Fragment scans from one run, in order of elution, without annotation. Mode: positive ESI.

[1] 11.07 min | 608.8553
606.520: 115; 605.427: 150; 543.508: 120; 443.944: 131; 424.258: 110; 398.143: 150; 395.024: 126; 362.929: 137; 337.927: 167; 336.927: 189; 336.685: 145; 318.216: 137; 311.932: 107; 281.103: 140; 268.957: 167; 266.006: 156; 265.966: 323; 242.924: 156; 230.928: 120; 227.953: 137; 226.949: 681; 200.950: 999; 197.976: 115; 192.905: 164; 161.018: 134; 158.962: 572; 140.955: 131; 129.987: 246.

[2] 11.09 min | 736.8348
733.567: 194; 702.861: 235; 671.079: 163; 638.902: 171; 634.880: 277; 601.014: 182; 566.886: 676; 539.918: 171; 530.852: 273; 498.902: 213; 474.957: 216; 465.016: 163; 459.911: 220; 451.182: 160; 431.915: 186; 430.918: 706; 420.895: 167; 404.923: 224; 366.201: 254; 364.934: 160; 362.923: 999; 352.892: 160; 294.942: 315; 256.954: 179; 227.955: 262; 226.981: 167; 226.951: 999; 158.961: 304.

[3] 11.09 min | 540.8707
538.245: 112; 443.919: 72; 408.229: 89; 333.952: 84; 319.211: 79; 311.317: 173; 309.154: 68; 304.966: 105; 270.975: 131; 265.968: 117; 264.936: 96; 226.948: 184; 222.972: 63; 218.957: 114; 203.069: 75; 201.959: 107; 200.952: 999; 175.947: 131; 164.940: 135; 158.957: 133; 148.004: 110; 137.060: 126; 135.830: 49; 135.001: 135; 129.990: 121; 121.063: 100; 106.952: 142; 92.984: 159.

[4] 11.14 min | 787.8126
785.652: 181; 785.453: 158; 771.820: 178; 748.839: 178; 718.839: 175; 669.651: 152; 651.877: 194; 605.926: 210; 583.874: 453; 582.872: 346; 566.896: 278; 566.867: 155; 516.292: 171; 515.880: 230; 498.890: 165; 447.903: 236; 446.901: 155; 431.922: 168; 430.907: 673; 404.914: 317; 379.922: 275; 378.910: 265; 364.918: 168; 226.951: 999; 184.072: 165; 158.973: 175; 129.984: 165; 90.976: 175.

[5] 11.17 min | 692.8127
656.580: 130; 551.509: 142; 536.116: 147; 485.406: 186; 473.891: 180; 414.256: 130; 392.936: 169; 366.903: 172; 362.923: 142; 353.894: 147; 353.158: 133; 352.968: 164; 352.894: 144; 347.011: 147; 338.928: 161; 336.933: 142; 298.915: 189; 295.013: 144; 294.938: 158; 265.960: 144; 243.944: 136; 228.970: 133; 226.950: 999; 216.923: 575; 200.955: 416; 181.122: 186; 158.965: 363; 90.980: 144.

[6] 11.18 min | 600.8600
599.118: 142; 598.353: 145; 597.616: 140; 566.894: 237; 504.934: 126; 498.895: 315; 462.976: 156; 432.906: 117; 431.923: 151; 430.991: 140; 430.913: 413; 420.887: 123; 396.913: 126; 395.119: 126; 381.298: 126; 362.983: 170; 362.926: 452; 336.921: 162; 330.260: 145; 320.856: 167; 295.936: 126; 294.936: 265; 253.106: 117; 243.948: 167; 227.963: 123; 226.954: 999; 158.964: 271; 107.965: 165.

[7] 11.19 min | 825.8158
728.875: 143; 650.870: 180; 625.980: 146; 608.875: 163; 606.898: 154; 556.877: 146; 536.792: 143; 498.903: 314; 488.884: 140; 469.935: 194; 438.964: 166; 430.962: 140; 430.916: 264; 420.882: 356; 362.927: 390; 354.891: 199; 337.946: 163; 336.932: 225; 311.925: 180; 301.214: 149; 281.942: 191; 265.963: 432; 241.106: 146; 227.957: 222; 226.952: 999; 200.954: 171; 158.964: 258; 129.989: 247.

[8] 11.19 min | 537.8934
536.352: 106; 535.240: 82; 534.554: 90; 509.322: 148; 501.287: 92; 500.005: 121; 469.327: 94; 357.144: 104; 336.941: 131; 294.930: 133; 286.313: 126; 282.276: 77; 268.939: 121; 265.972: 329; 264.270: 128; 239.958: 65; 226.954: 414; 225.072: 92; 223.977: 119; 218.919: 145; 201.142: 51; 200.953: 999; 197.980: 201; 165.048: 99; 158.963: 269; 150.132: 90; 130.962: 102; 129.989: 215.

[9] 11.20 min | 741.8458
673.505: 131; 537.927: 119; 491.894: 134; 477.445: 137; 472.915: 134; 469.922: 149; 468.990: 131; 447.908: 205; 404.913: 230; 402.936: 149; 399.976: 116; 362.929: 250; 354.906: 137; 337.919: 121; 336.924: 503; 296.953: 114; 268.933: 139; 266.984: 111; 265.965: 438; 228.952: 119; 227.961: 124; 226.951: 999; 218.922: 180; 212.037: 137; 200.952: 615; 197.971: 126; 158.966: 263; 129.985: 223.

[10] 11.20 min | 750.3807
746.493: 83; 713.381: 100; 712.384: 358; 711.376: 445; 710.384: 489; 709.377: 999; 634.878: 89; 611.440: 79; 598.851: 116; 559.414: 87; 540.886: 118; 530.868: 102; 469.916: 102; 446.909: 87; 437.168: 94; 420.870: 102; 411.168: 83; 406.950: 85; 379.213: 90; 362.921: 257; 336.917: 89; 280.969: 78; 265.970: 118; 226.950: 161; 216.927: 85; 200.946: 102; 197.973: 107; 193.073: 122.

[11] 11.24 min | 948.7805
879.707: 152; 812.867: 133; 812.823: 233; 809.856: 226; 808.914: 139; 746.218: 152; 744.857: 359; 742.786: 136; 741.901: 165; 703.861: 139; 702.869: 155; 676.839: 220; 673.880: 165; 610.905: 213; 608.876: 200; 540.899: 249; 537.904: 145; 472.905: 278; 469.961: 145; 431.913: 178; 430.910: 284; 362.923: 188; 294.931: 356; 265.955: 175; 242.923: 291; 226.949: 999; 200.953: 175; 158.962: 223.

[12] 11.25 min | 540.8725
538.934: 112; 482.284: 99; 480.228: 110; 441.332: 50; 356.990: 70; 339.144: 172; 339.012: 89; 310.749: 50; 309.095: 70; 293.162: 104; 275.169: 123; 272.085: 177; 270.983: 76; 266.965: 91; 265.955: 102; 264.266: 125; 228.958: 110; 227.962: 159; 226.949: 209; 201.843: 52; 200.952: 999; 197.982: 143; 194.958: 143; 191.074: 107; 174.951: 170; 158.969: 120; 130.980: 141; 129.988: 399.

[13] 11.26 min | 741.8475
579.906: 168; 575.830: 146; 573.169: 126; 540.908: 217; 503.281: 174; 437.211: 146; 430.915: 217; 404.911: 522; 401.942: 148; 401.935: 148; 394.245: 140; 379.919: 128; 363.920: 154; 362.932: 265; 336.927: 551; 311.921: 163; 294.945: 174; 270.966: 154; 268.955: 126; 265.961: 562; 259.026: 137; 256.961: 200; 243.945: 126; 226.952: 999; 200.952: 694; 158.967: 374; 137.132: 123; 129.989: 157.

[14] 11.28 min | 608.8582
606.427: 90; 606.187: 103; 454.366: 103; 433.291: 88; 430.921: 101; 409.158: 97; 405.908: 116; 401.203: 99; 393.345: 105; 366.910: 99; 362.952: 109; 357.152: 101; 338.133: 90; 336.966: 114; 336.929: 360; 303.082: 95; 294.940: 116; 270.978: 122; 266.965: 95; 265.962: 242; 242.926: 183; 238.170: 111; 227.965: 109; 226.951: 307; 201.953: 88; 200.952: 999; 197.976: 95; 158.963: 254.

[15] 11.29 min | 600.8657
535.391: 76; 463.297: 82; 434.900: 89; 432.972: 69; 397.230: 96; 391.208: 72; 378.330: 91; 367.924: 101; 362.928: 291; 338.144: 79; 336.930: 69; 335.201: 77; 328.198: 67; 327.110: 77; 303.092: 66; 294.933: 146; 230.064: 77; 228.955: 72; 226.952: 999; 216.924: 96; 200.955: 138; 198.958: 91; 190.925: 79; 160.962: 86; 158.963: 190; 154.094: 84; 150.977: 104; 121.063: 79.

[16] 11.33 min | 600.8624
598.415: 109; 598.320: 82; 597.624: 126; 597.318: 80; 572.112: 92; 570.913: 82; 566.892: 78; 498.904: 151; 498.120: 78; 482.940: 90; 432.907: 122; 431.909: 92; 430.914: 452; 394.922: 144; 394.890: 96; 362.925: 276; 350.027: 80; 326.901: 80; 294.944: 165; 268.969: 107; 265.965: 105; 259.917: 90; 258.898: 109; 227.956: 132; 226.953: 999; 218.916: 124; 158.963: 513; 135.003: 92.

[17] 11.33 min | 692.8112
557.879: 164; 546.017: 164; 541.015: 157; 540.892: 157; 490.854: 160; 482.162: 177; 476.872: 160; 474.931: 174; 472.917: 187; 430.917: 170; 430.129: 154; 424.320: 216; 418.939: 183; 404.918: 167; 365.935: 177; 362.918: 269; 352.905: 164; 342.867: 160; 336.922: 377; 270.976: 167; 265.968: 170; 243.936: 170; 226.952: 999; 216.923: 563; 204.188: 157; 200.951: 521; 168.190: 154; 158.966: 183.

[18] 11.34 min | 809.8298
746.888: 160; 722.940: 146; 719.871: 166; 653.844: 210; 579.874: 166; 566.902: 206; 540.883: 146; 472.899: 166; 469.921: 206; 448.886: 183; 432.911: 153; 430.915: 306; 404.915: 253; 401.943: 200; 362.932: 236; 336.924: 476; 335.959: 146; 333.949: 203; 268.945: 146; 265.964: 410; 242.924: 220; 226.996: 163; 226.950: 999; 200.954: 293; 158.962: 356; 151.129: 226; 150.131: 353; 129.983: 196.

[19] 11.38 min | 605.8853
588.363: 127; 489.286: 137; 472.921: 137; 440.250: 112; 438.182: 112; 401.945: 144; 380.184: 159; 349.186: 117; 336.931: 204; 329.245: 152; 287.942: 114; 282.006: 134; 270.980: 147; 269.155: 137; 268.944: 191; 265.962: 601; 239.958: 154; 236.145: 139; 234.899: 124; 227.951: 112; 226.952: 378; 200.953: 999; 197.974: 191; 172.115: 154; 163.943: 129; 158.966: 253; 140.087: 127; 132.986: 119.

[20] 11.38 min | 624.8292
617.451: 85; 590.378: 163; 544.085: 95; 476.868: 88; 436.895: 110; 430.922: 110; 423.341: 138; 420.873: 135; 409.115: 103; 367.906: 118; 363.249: 143; 354.896: 188; 341.351: 95; 337.918: 90; 336.923: 93; 300.911: 85; 286.950: 138; 284.917: 103; 270.980: 211; 265.955: 113; 227.969: 115; 226.951: 999; 218.920: 120; 216.927: 294; 200.954: 171; 158.961: 249; 148.933: 123; 90.976: 108.

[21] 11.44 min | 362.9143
361.345: 74; 361.172: 138; 351.206: 146; 347.223: 120; 284.758: 80; 283.084: 104; 240.057: 135; 238.003: 96; 233.067: 120; 232.063: 77; 230.060: 616; 226.951: 215; 216.071: 127; 158.965: 999; 150.129: 125; 148.111: 170; 90.977: 215.

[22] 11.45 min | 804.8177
802.517: 172; 796.797: 190; 775.843: 141; 770.919: 196; 770.839: 187; 708.814: 147; 702.849: 144; 701.316: 138; 567.273: 144; 566.893: 221; 533.879: 144; 533.194: 184; 516.210: 144; 498.901: 306; 432.912: 138; 430.909: 417; 394.915: 187; 369.895: 181; 363.929: 169; 362.915: 306; 294.942: 285; 237.098: 196; 227.955: 184; 227.040: 172; 226.950: 999; 200.951: 138; 160.964: 150; 158.961: 150.

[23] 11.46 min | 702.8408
498.904: 39; 430.910: 89; 362.923: 390; 294.937: 138; 228.952: 32; 227.954: 63; 226.950: 999; 158.962: 216.

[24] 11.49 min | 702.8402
430.913: 135; 362.926: 229; 294.937: 83; 228.958: 38; 226.951: 999; 158.961: 103; 90.977: 45.

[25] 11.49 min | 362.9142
361.169: 117; 346.302: 127; 346.217: 154; 344.224: 173; 342.937: 130; 305.126: 95; 250.154: 49; 242.050: 127; 240.056: 188; 233.068: 93; 232.056: 115; 231.068: 147; 230.061: 200; 227.955: 107; 226.951: 244; 212.054: 127; 176.143: 105; 159.969: 125; 158.963: 999; 90.979: 166.

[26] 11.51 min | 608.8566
606.356: 113; 571.862: 111; 537.901: 139; 484.071: 83; 474.963: 83; 472.902: 176; 472.113: 89; 446.899: 137; 430.914: 121; 404.915: 315; 362.926: 188; 338.929: 113; 337.923: 123; 336.926: 999; 296.954: 178; 294.931: 131; 281.048: 99; 270.973: 210; 269.966: 99; 266.963: 103; 265.966: 127; 243.937: 101; 242.919: 93; 228.965: 103; 226.957: 270; 201.962: 101; 200.952: 557; 129.987: 95.

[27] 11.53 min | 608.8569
570.871: 183; 566.922: 159; 537.924: 190; 488.872: 263; 473.913: 207; 430.915: 729; 405.930: 187; 404.917: 315; 386.935: 176; 362.926: 287; 361.964: 197; 355.072: 156; 336.928: 985; 324.041: 169; 295.950: 156; 294.939: 228; 283.267: 162; 268.963: 180; 268.938: 169; 267.975: 159; 266.956: 214; 265.965: 605; 249.155: 159; 227.948: 169; 226.950: 722; 200.953: 999; 197.976: 183; 158.960: 180.

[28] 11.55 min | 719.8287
561.830: 132; 559.804: 164; 472.899: 129; 465.211: 148; 446.903: 167; 430.976: 137; 430.916: 175; 404.927: 137; 391.324: 137; 385.222: 154; 379.915: 229; 378.934: 143; 362.928: 164; 352.901: 148; 350.110: 135; 310.935: 205; 308.949: 189; 307.949: 148; 266.979: 140; 265.960: 259; 242.925: 460; 228.952: 145; 227.945: 127; 226.951: 999; 200.950: 167; 174.938: 154; 158.964: 215; 123.046: 164.

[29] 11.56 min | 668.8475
634.867: 136; 570.874: 85; 569.866: 74; 532.838: 78; 500.921: 78; 498.898: 252; 463.194: 78; 437.173: 131; 432.922: 83; 430.915: 337; 404.926: 83; 400.816: 99; 398.921: 74; 396.889: 83; 394.980: 110; 394.269: 89; 362.974: 72; 362.922: 356; 311.004: 72; 294.942: 72; 265.970: 72; 242.928: 95; 234.102: 72; 227.950: 118; 226.952: 999; 200.956: 102; 158.966: 182; 150.132: 85.

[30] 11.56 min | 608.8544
605.545: 205; 574.350: 168; 472.906: 171; 456.838: 194; 448.172: 168; 412.837: 168; 405.918: 168; 404.912: 352; 402.956: 181; 397.234: 188; 339.052: 168; 338.932: 191; 337.928: 161; 336.927: 768; 333.944: 154; 270.977: 188; 269.955: 158; 268.935: 235; 265.958: 543; 227.958: 161; 226.952: 999; 200.953: 687; 191.068: 171; 170.190: 178; 158.965: 154; 140.973: 178; 131.991: 191; 129.989: 215.

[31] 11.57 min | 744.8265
634.867: 145; 608.883: 397; 540.888: 249; 515.879: 171; 475.064: 148; 472.904: 420; 471.014: 157; 469.939: 218; 455.155: 160; 447.905: 162; 430.925: 196; 421.209: 131; 419.284: 129; 404.906: 213; 403.690: 131; 401.939: 453; 362.929: 243; 336.927: 571; 311.935: 196; 310.920: 182; 294.940: 160; 265.964: 131; 242.917: 157; 226.951: 999; 200.952: 154; 176.939: 140; 158.962: 140; 135.003: 165.

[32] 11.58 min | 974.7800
770.853: 220; 703.877: 189; 703.306: 114; 702.863: 246; 636.925: 105; 634.879: 459; 622.150: 114; 570.864: 125; 568.902: 114; 567.911: 130; 566.886: 569; 530.869: 108; 500.876: 116; 499.101: 116; 498.903: 509; 476.197: 132; 431.912: 103; 430.915: 999; 373.364: 145; 372.162: 136; 362.925: 615; 360.903: 121; 298.972: 103; 294.935: 213; 265.990: 112; 265.960: 101; 226.950: 301; 158.962: 189.

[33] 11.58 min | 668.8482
666.590: 108; 666.446: 106; 634.883: 346; 572.844: 135; 570.854: 108; 566.896: 182; 557.050: 118; 532.837: 150; 515.899: 113; 498.903: 277; 485.194: 101; 472.906: 98; 465.986: 130; 465.221: 155; 430.913: 732; 404.910: 103; 402.958: 113; 384.876: 150; 377.962: 113; 362.927: 469; 352.891: 101; 311.004: 108; 294.940: 142; 248.168: 167; 227.956: 140; 226.950: 999; 158.967: 245; 94.002: 113.

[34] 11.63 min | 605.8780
603.516: 249; 603.378: 242; 602.384: 175; 430.924: 158; 404.913: 148; 393.281: 202; 366.901: 138; 362.924: 212; 337.079: 151; 336.925: 296; 329.251: 161; 297.089: 131; 270.965: 158; 269.954: 165; 265.996: 215; 265.962: 622; 259.236: 172; 242.923: 323; 239.966: 148; 234.123: 165; 226.952: 559; 216.918: 188; 200.952: 999; 176.970: 161; 172.963: 158; 159.961: 138; 158.962: 306; 129.985: 215.

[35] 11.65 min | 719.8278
717.665: 170; 674.836: 174; 587.048: 155; 480.305: 200; 472.902: 174; 465.221: 153; 454.085: 174; 446.252: 168; 430.909: 257; 420.882: 155; 417.797: 185; 379.899: 188; 378.916: 221; 365.127: 147; 362.926: 269; 352.891: 180; 351.162: 174; 311.919: 155; 310.917: 141; 294.941: 233; 278.191: 147; 268.932: 170; 265.961: 502; 243.941: 476; 227.950: 161; 226.949: 999; 200.954: 185; 158.961: 168.

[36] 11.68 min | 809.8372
703.843: 168; 643.824: 138; 568.915: 144; 567.885: 128; 540.888: 144; 517.413: 136; 498.887: 171; 475.935: 144; 472.896: 174; 469.925: 252; 468.389: 138; 430.916: 239; 423.183: 182; 401.930: 527; 380.911: 193; 362.926: 301; 336.923: 364; 329.059: 141; 300.988: 130; 268.954: 141; 265.958: 290; 226.951: 999; 221.968: 141; 200.950: 141; 197.967: 152; 158.960: 176; 150.146: 212; 150.128: 280.

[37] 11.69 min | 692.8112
659.798: 132; 555.439: 108; 506.893: 103; 479.315: 91; 477.147: 118; 475.332: 106; 432.759: 95; 420.880: 105; 362.927: 225; 353.096: 108; 352.886: 99; 338.934: 101; 336.927: 195; 319.221: 114; 312.930: 112; 311.039: 97; 295.945: 99; 294.935: 163; 286.904: 120; 265.958: 192; 227.958: 130; 226.951: 999; 221.115: 101; 219.083: 97; 218.921: 110; 215.025: 101; 200.954: 126; 158.964: 275.

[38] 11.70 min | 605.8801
603.500: 126; 603.407: 154; 587.542: 135; 519.242: 164; 447.929: 183; 437.207: 173; 430.962: 139; 378.912: 142; 378.044: 154; 335.183: 224; 335.041: 126; 294.937: 148; 289.206: 192; 277.207: 154; 266.960: 334; 265.962: 564; 262.913: 158; 229.190: 151; 227.952: 230; 226.951: 608; 200.951: 999; 198.958: 148; 197.977: 321; 179.108: 240; 174.954: 148; 158.963: 154; 132.988: 164; 129.987: 170.

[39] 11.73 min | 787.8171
785.678: 134; 721.617: 140; 696.410: 148; 676.865: 166; 638.867: 145; 634.882: 177; 608.875: 219; 540.896: 174; 537.911: 158; 498.905: 129; 472.907: 145; 461.893: 137; 449.918: 142; 448.864: 150; 447.906: 155; 431.936: 163; 430.916: 298; 396.881: 153; 379.928: 245; 378.907: 137; 376.166: 166; 362.926: 522; 336.923: 166; 310.928: 140; 285.108: 134; 226.952: 999; 158.963: 235; 106.954: 127.

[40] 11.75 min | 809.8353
807.710: 84; 514.895: 139; 472.903: 221; 469.944: 88; 469.913: 88; 432.916: 102; 430.928: 80; 430.899: 90; 404.917: 115; 402.941: 85; 401.932: 208; 393.290: 85; 362.924: 202; 336.928: 120; 333.952: 82; 306.956: 96; 300.971: 85; 294.935: 88; 268.966: 90; 265.963: 203; 242.928: 143; 226.949: 396; 197.976: 80; 158.955: 84; 152.133: 74; 150.128: 999; 135.105: 79; 134.998: 90.

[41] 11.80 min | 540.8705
539.359: 85; 503.352: 111; 453.264: 149; 379.985: 142; 373.227: 120; 336.919: 126; 325.173: 196; 310.938: 107; 283.285: 202; 282.269: 54; 266.965: 149; 265.960: 269; 250.910: 202; 250.116: 209; 243.944: 126; 226.950: 443; 221.971: 136; 203.083: 171; 202.955: 199; 201.963: 225; 200.952: 999; 200.838: 133; 198.952: 161; 197.978: 310; 175.949: 180; 158.962: 164; 129.989: 291.

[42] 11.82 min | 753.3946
711.393: 122; 710.387: 114; 709.368: 156; 687.439: 206; 686.622: 105; 686.495: 159; 686.439: 491; 685.950: 92; 685.438: 999; 676.869: 99; 608.856: 120; 605.899: 105; 592.810: 131; 584.428: 92; 503.878: 107; 462.876: 118; 447.898: 94; 416.391: 105; 404.922: 131; 401.940: 99; 362.927: 167; 294.932: 96; 268.938: 94; 265.968: 137; 264.920: 116; 255.937: 90; 226.951: 454; 158.967: 221.

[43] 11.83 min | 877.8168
855.822: 155; 810.763: 158; 677.879: 199; 650.873: 143; 647.876: 192; 566.914: 192; 557.063: 146; 540.906: 531; 538.429: 155; 498.916: 180; 472.902: 230; 469.922: 406; 430.912: 326; 404.924: 140; 401.935: 419; 362.928: 304; 336.929: 440; 265.969: 168; 226.953: 589; 218.107: 313; 217.103: 999; 216.912: 183; 215.128: 171; 215.084: 155; 214.105: 155; 159.968: 152; 158.963: 555; 129.989: 180.

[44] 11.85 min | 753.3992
712.387: 189; 711.390: 304; 711.383: 321; 710.390: 203; 709.371: 192; 704.441: 147; 687.466: 165; 686.442: 849; 685.433: 999; 683.555: 156; 628.182: 156; 621.883: 165; 608.918: 183; 608.859: 150; 605.917: 156; 472.892: 171; 422.894: 153; 401.928: 147; 393.301: 156; 362.921: 357; 329.237: 189; 326.901: 171; 294.943: 171; 265.970: 147; 226.952: 433; 191.065: 180; 158.958: 280; 140.082: 165.

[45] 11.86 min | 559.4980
557.462: 427; 557.385: 335; 557.035: 206; 555.275: 244; 553.448: 206; 552.044: 168; 551.609: 229; 539.329: 358; 501.428: 290; 501.285: 427; 457.335: 252; 425.135: 404; 417.167: 267; 406.882: 335; 366.905: 587; 363.091: 297; 362.917: 168; 338.915: 374; 307.968: 290; 298.907: 404; 294.932: 244; 226.950: 999; 218.913: 374; 216.928: 366; 203.997: 229; 200.949: 457; 159.963: 335; 158.961: 999.

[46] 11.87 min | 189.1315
174.114: 103; 173.102: 151; 172.114: 165; 160.114: 216; 158.104: 158; 156.051: 151; 150.121: 457; 149.118: 724; 146.096: 175; 145.080: 161; 135.098: 244; 134.096: 999; 132.071: 196; 119.071: 141; 106.910: 165; 101.966: 182.

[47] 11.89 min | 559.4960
557.600: 142; 557.497: 162; 557.389: 137; 556.276: 313; 523.212: 255; 517.506: 220; 505.300: 157; 473.223: 230; 438.897: 152; 420.887: 201; 362.948: 250; 355.116: 216; 353.097: 269; 310.973: 269; 298.918: 171; 293.111: 225; 275.126: 220; 265.964: 225; 239.961: 240; 234.087: 152; 227.959: 279; 226.951: 999; 219.022: 162; 218.922: 343; 216.919: 666; 208.941: 269; 193.120: 235.

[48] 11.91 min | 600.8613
574.910: 102; 566.897: 109; 558.574: 116; 533.133: 125; 518.856: 116; 516.194: 95; 502.879: 97; 498.897: 116; 465.064: 127; 440.939: 95; 434.892: 104; 430.987: 95; 430.913: 626; 420.871: 153; 366.910: 109; 364.923: 121; 363.937: 111; 362.924: 422; 330.246: 97; 296.950: 146; 294.936: 174; 275.163: 109; 265.962: 127; 243.936: 248; 242.930: 100; 226.953: 999; 159.969: 181; 158.964: 610.

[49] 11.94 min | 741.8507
707.868: 179; 650.883: 161; 634.908: 141; 540.883: 173; 514.896: 193; 470.956: 138; 465.221: 153; 459.897: 161; 430.912: 207; 404.915: 418; 401.932: 305; 401.896: 132; 381.297: 135; 358.099: 153; 336.930: 694; 333.953: 302; 301.217: 150; 294.939: 161; 276.140: 130; 266.945: 135; 265.963: 481; 242.925: 130; 228.952: 144; 226.949: 999; 200.952: 418; 197.970: 155; 171.939: 158; 129.989: 288.

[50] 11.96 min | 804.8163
801.636: 211; 770.849: 144; 744.346: 144; 737.623: 160; 703.853: 147; 702.860: 397; 668.861: 150; 636.904: 173; 635.900: 147; 634.871: 221; 600.924: 150; 566.882: 243; 499.894: 163; 498.903: 218; 488.856: 147; 432.917: 179; 431.916: 205; 430.914: 519; 396.884: 218; 378.898: 144; 363.941: 154; 362.929: 157; 294.936: 375; 265.960: 144; 227.955: 199; 226.950: 999; 158.961: 189; 120.988: 144.

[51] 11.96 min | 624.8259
622.934: 198; 622.526: 128; 589.379: 134; 560.516: 178; 540.878: 181; 481.356: 163; 437.180: 157; 422.958: 137; 362.916: 128; 354.878: 143; 341.359: 175; 310.919: 149; 298.909: 128; 286.891: 166; 282.954: 143; 275.095: 143; 254.874: 143; 230.927: 149; 227.955: 137; 226.950: 999; 221.109: 128; 218.916: 131; 216.921: 615; 200.952: 186; 167.065: 181; 164.919: 160; 158.964: 384; 129.986: 201.

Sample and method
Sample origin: Acropora yongei
Mass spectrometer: maXis
Material: coral tissue extract
Method: C18 UPLC, positive ESI, maXis Q-TOF
Extract: 70% methanol
Study: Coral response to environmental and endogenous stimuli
